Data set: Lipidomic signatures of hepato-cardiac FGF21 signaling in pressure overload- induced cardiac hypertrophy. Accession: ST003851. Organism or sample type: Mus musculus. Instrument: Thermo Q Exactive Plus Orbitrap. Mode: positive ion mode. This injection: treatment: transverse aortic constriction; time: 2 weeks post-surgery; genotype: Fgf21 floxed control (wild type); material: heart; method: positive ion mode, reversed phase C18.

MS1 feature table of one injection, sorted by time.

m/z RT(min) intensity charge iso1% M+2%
976.927 17.43 4.5e5 1 64 -
988.964 17.43 3.4e5 1 64 -
1028.959 17.43 2.9e5 1 77 -
1016.994 17.43 1.9e5 1 77 -
1031.010 17.43 1.8e5 1 75 -
950.912 17.43 1.5e5 1 74 -
1043.010 17.43 8.1e4 - - -
1057.026 17.43 7.9e4 - - -
972.932 17.44 3.4e5 1 70 25
647.634 17.44 2.6e5 - - -
962.948 17.44 2.6e5 1 64 -
1004.995 17.44 1.6e5 - - -
1014.980 17.44 1.3e5 1 76 -
920.901 17.47 5.9e5 1 64 -
676.672 17.47 8.8e4 - - -
1042.974 17.48 5.9e5 1 75 -
1085.022 17.48 2.3e5 - - -
1113.053 17.48 1.6e5 1 66 -
1127.069 17.48 1.1e5 - - -
1210.178 17.48 9.7e4 - - -
1016.959 17.51 1.2e6 1 69 25
1059.006 17.51 5.0e5 1 75 -
1101.053 17.51 2.7e5 1 84 -
1087.037 17.51 2.5e5 1 79 -
1068.990 17.51 1.6e5 1 81 -
1236.194 17.51 9.0e4 - - -
1111.035 17.51 7.3e4 - - -
990.943 17.53 7.6e5 1 63 20
1032.991 17.53 2.8e5 1 77 -
1095.006 17.54 3.1e5 1 69 -
1075.037 17.54 1.8e5 1 81 -
964.927 17.54 1.7e5 1 73 -
890.890 17.55 6.4e5 1 67 24
1121.022 17.58 7.9e4 1 104 -
1030.974 17.61 2.3e5 1 72 -
1056.990 17.61 9.3e4 - - -
974.948 17.63 2.0e5 1 65 -
1004.959 17.63 1.6e5 1 72 -
1016.995 17.63 9.5e4 - - -
1000.963 17.64 8.1e4 1 95 -
466.410 17.64 7.8e4 - - -
948.932 17.66 2.1e5 - - -
1277.167 17.67 3.8e5 1 105 46
1238.209 17.67 1.1e5 1 88 -
1147.037 17.67 9.8e4 - - -
430.389 17.67 9.7e4 - - -
187.061 17.67 7.3e4 - - -
434.311 17.69 2.3e5 - - -
1115.068 17.69 1.5e5 1 84 -
638.656 17.69 1.1e5 - - -
212.128 17.69 7.6e4 - - -
1044.990 17.70 6.3e5 1 76 29
1097.021 17.70 5.0e5 1 77 29
1071.006 17.70 2.6e5 1 81 -
362.253 17.70 2.3e5 - - -
1087.037 17.70 1.5e5 1 68 -
408.295 17.70 1.5e5 - - -
1129.084 17.70 1.1e5 - - -
779.593 17.70 7.8e4 - - -
1018.974 17.72 3.7e5 1 59 -
1139.070 17.72 1.2e5 1 81 -
1181.115 17.72 9.0e4 - - -
1123.037 17.73 1.4e6 1 78 30
1165.085 17.73 4.6e5 1 79 39
1193.116 17.73 3.4e5 1 80 39
1207.131 17.73 2.7e5 1 97 -
1173.053 17.73 1.4e5 1 86 -
1149.052 17.76 1.4e5 1 83 -
1059.006 17.79 8.2e4 - - -
1111.037 17.80 2.2e5 1 90 -
1175.067 17.80 1.1e5 1 71 -
1085.022 17.80 9.0e4 - - -
723.531 17.83 1.4e5 - - -
1346.233 17.87 1.9e5 - - -
1073.021 17.87 1.8e5 1 77 -
786.700 17.87 8.7e4 - - -
1125.053 17.89 1.9e6 1 81 31
1167.100 17.89 5.7e5 1 76 53
1195.129 17.89 5.1e5 1 74 -
1099.037 17.89 4.7e5 1 85 34
1209.146 17.89 3.8e5 1 97 -
1141.082 17.89 1.6e5 1 70 -
1151.068 17.91 1.2e6 1 84 36
1221.146 17.91 3.5e5 1 86 -
1193.116 17.91 3.2e5 1 88 -
1236.165 17.91 2.2e5 - - -
1183.130 17.91 1.4e5 - - -
534.328 17.91 7.4e4 - - -
1177.084 17.92 1.3e5 1 89 -
452.394 17.92 1.0e5 - - -
389.273 17.94 7.9e4 - - -
1139.068 17.97 3.0e5 1 78 -
1113.053 17.97 1.3e5 1 84 -
1181.116 17.97 1.2e5 - - -
1203.098 17.97 1.1e5 - - -
792.570 17.97 8.9e4 - - -
1291.182 17.98 3.2e5 1 110 59
1153.084 18.06 1.4e6 1 82 36
1127.069 18.06 6.9e5 1 71 32
1195.132 18.06 5.0e5 1 83 53
1223.162 18.06 3.5e5 1 77 -
1237.178 18.06 3.4e5 1 80 -
1169.117 18.06 2.5e5 1 86 50
1101.053 18.06 2.5e5 1 75 -
1211.162 18.06 1.7e5 1 77 -
1143.098 18.06 1.0e5 - - -
1179.100 18.07 3.6e5 1 92 44
1222.151 18.07 1.2e5 - - -
1399.313 18.10 3.5e5 1 112 65
1205.116 18.10 7.6e4 - - -
250.144 18.10 7.3e4 - - -
418.243 18.11 8.5e4 - - -
1141.085 18.13 1.4e5 1 96 -
1167.100 18.14 1.7e5 1 85 -
227.200 18.18 7.9e4 - - -
578.390 18.19 7.7e4 - - -
1181.116 18.21 6.5e5 1 76 37
1155.100 18.21 5.9e5 1 82 38
1129.084 18.21 2.6e5 1 82 -
1223.163 18.21 2.1e5 1 86 94
1197.148 18.21 2.0e5 1 98 -
1251.193 18.21 1.5e5 1 83 -
1265.209 18.21 1.4e5 1 84 -
1239.193 18.21 1.3e5 1 95 -
386.290 18.21 1.3e5 - - -
450.358 18.21 1.2e5 - - -
211.133 18.21 1.1e5 - - -
1171.131 18.21 9.8e4 - - -
736.543 18.21 8.2e4 - - -
502.374 18.22 1.5e5 - - -
234.149 18.22 7.7e4 - - -
1207.131 18.24 1.5e5 1 79 -
1169.115 18.26 1.1e5 1 94 -
442.316 18.28 8.7e4 - - -
237.148 18.28 8.5e4 - - -
1183.131 18.34 3.3e5 1 90 37
1225.179 18.34 1.1e5 1 95 -
1209.147 18.35 2.3e5 1 95 43
1157.116 18.35 1.7e5 1 86 -
1253.208 18.35 1.1e5 - - -
374.290 18.35 8.9e4 - - -
1268.228 18.35 7.8e4 - - -
348.238 18.37 1.8e5 - - -
372.238 18.37 1.1e5 - - -
678.479 18.37 9.2e4 - - -
374.217 18.38 8.2e4 - - -
260.149 18.41 7.6e4 - - -
436.285 18.41 7.2e4 - - -
556.442 18.43 1.2e5 - - -
590.426 18.44 1.5e5 - - -
408.253 18.44 8.1e4 - - -
447.314 18.45 7.8e4 - - -
1211.163 18.48 1.9e5 1 77 -
400.269 18.48 1.6e5 - - -
181.122 18.48 8.7e4 - - -
532.348 18.49 1.1e5 - - -
617.467 18.49 1.0e5 - - -
1185.147 18.49 9.9e4 - - -
1237.178 18.49 9.6e4 1 90 -
765.578 18.51 8.3e5 - - -
572.437 18.51 3.7e5 - - -
486.356 18.51 3.3e5 - - -
534.364 18.51 1.2e5 - - -
384.274 18.51 1.1e5 - - -
358.222 18.51 8.9e4 - - -
384.347 18.51 7.5e4 - - -
458.341 18.54 9.1e4 - - -
500.322 18.54 8.8e4 - - -
522.364 18.55 8.6e4 - - -
474.380 18.58 1.2e5 - - -
244.190 18.58 8.9e4 - - -
372.274 18.60 1.7e5 - - -
168.102 18.60 1.6e5 - - -
492.405 18.60 1.3e5 - - -
392.287 18.61 1.0e5 - - -
501.400 18.61 8.7e4 - - -
428.301 18.63 1.2e5 - - -
252.228 18.66 2.5e5 - - -
458.311 18.66 1.5e5 - - -
540.447 18.66 1.2e5 - - -
462.342 18.66 9.0e4 - - -
432.332 18.66 8.9e4 - - -
419.283 18.66 8.1e4 - - -
484.384 18.67 3.8e5 1 28 -
528.411 18.67 3.8e5 - - -
473.377 18.67 3.2e5 - - -
358.259 18.67 2.1e5 - - -
500.371 18.67 2.0e5 - - -
576.374 18.67 8.9e4 - - -
459.361 18.67 8.8e4 - - -
476.285 18.67 8.6e4 - - -
336.201 18.67 8.0e4 - - -
501.408 18.68 1.1e6 - - -
226.180 18.68 1.8e5 - - -
488.322 18.68 1.7e5 - - -
474.342 18.68 1.6e5 - - -
320.206 18.68 1.5e5 - - -
479.393 18.68 9.6e4 - - -
500.359 18.68 7.4e4 - - -
187.105 18.68 7.4e4 - - -
